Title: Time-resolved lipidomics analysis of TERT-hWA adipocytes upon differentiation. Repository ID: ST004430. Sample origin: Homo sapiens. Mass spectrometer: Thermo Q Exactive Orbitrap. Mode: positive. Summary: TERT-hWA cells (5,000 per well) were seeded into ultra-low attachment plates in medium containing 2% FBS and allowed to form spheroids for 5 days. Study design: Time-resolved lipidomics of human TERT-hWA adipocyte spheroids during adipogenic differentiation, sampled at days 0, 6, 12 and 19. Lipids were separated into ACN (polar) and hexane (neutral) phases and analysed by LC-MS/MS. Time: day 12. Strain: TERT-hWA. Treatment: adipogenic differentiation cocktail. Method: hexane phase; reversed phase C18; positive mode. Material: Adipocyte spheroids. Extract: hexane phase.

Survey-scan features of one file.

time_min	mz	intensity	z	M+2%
3.94	488.799	4.3e4	-	-
3.94	460.783	3.4e4	-	-
3.94	300.181	3.1e4	-	-
3.94	324.275	3.0e4	-	-
3.94	269.175	2.3e4	-	-
3.98	414.868	5.2e4	-	-
3.98	272.945	4.2e4	-	-
3.98	420.812	4.2e4	-	-
3.98	257.136	3.9e4	-	-
3.98	416.813	3.9e4	-	-
3.98	432.283	3.8e4	-	-
3.98	344.316	3.7e4	-	-
3.98	334.223	3.6e4	-	-
3.98	346.295	2.9e4	-	-
3.98	310.851	2.7e4	-	-
3.98	422.809	2.6e4	-	-
3.98	565.354	2.4e4	-	-
3.98	470.246	2.4e4	-	-
3.98	320.207	2.4e4	-	-
3.98	457.277	2.2e4	-	-
3.98	252.050	2.0e4	-	-
3.98	281.843	1.9e4	-	-
3.98	340.212	1.9e4	-	-
4.03	584.474	1.6e5	1	-
4.03	357.243	1.5e5	-	-
4.03	256.264	1.3e5	-	-
4.03	301.293	3.0e4	-	-
4.07	318.166	3.0e4	-	-
4.07	406.785	2.7e4	-	-
4.07	356.316	2.0e4	-	-
4.12	540.448	2.6e5	1	-
4.12	371.220	1.7e5	-	-
4.12	401.410	3.1e4	-	-
4.12	378.335	2.4e4	-	-
4.12	681.495	2.2e4	-	-
4.12	328.248	2.1e4	-	-
4.12	329.361	2.1e4	-	-
4.12	326.269	1.7e4	-	-
4.16	384.254	3.9e5	1	-
4.16	389.209	3.9e5	1	-
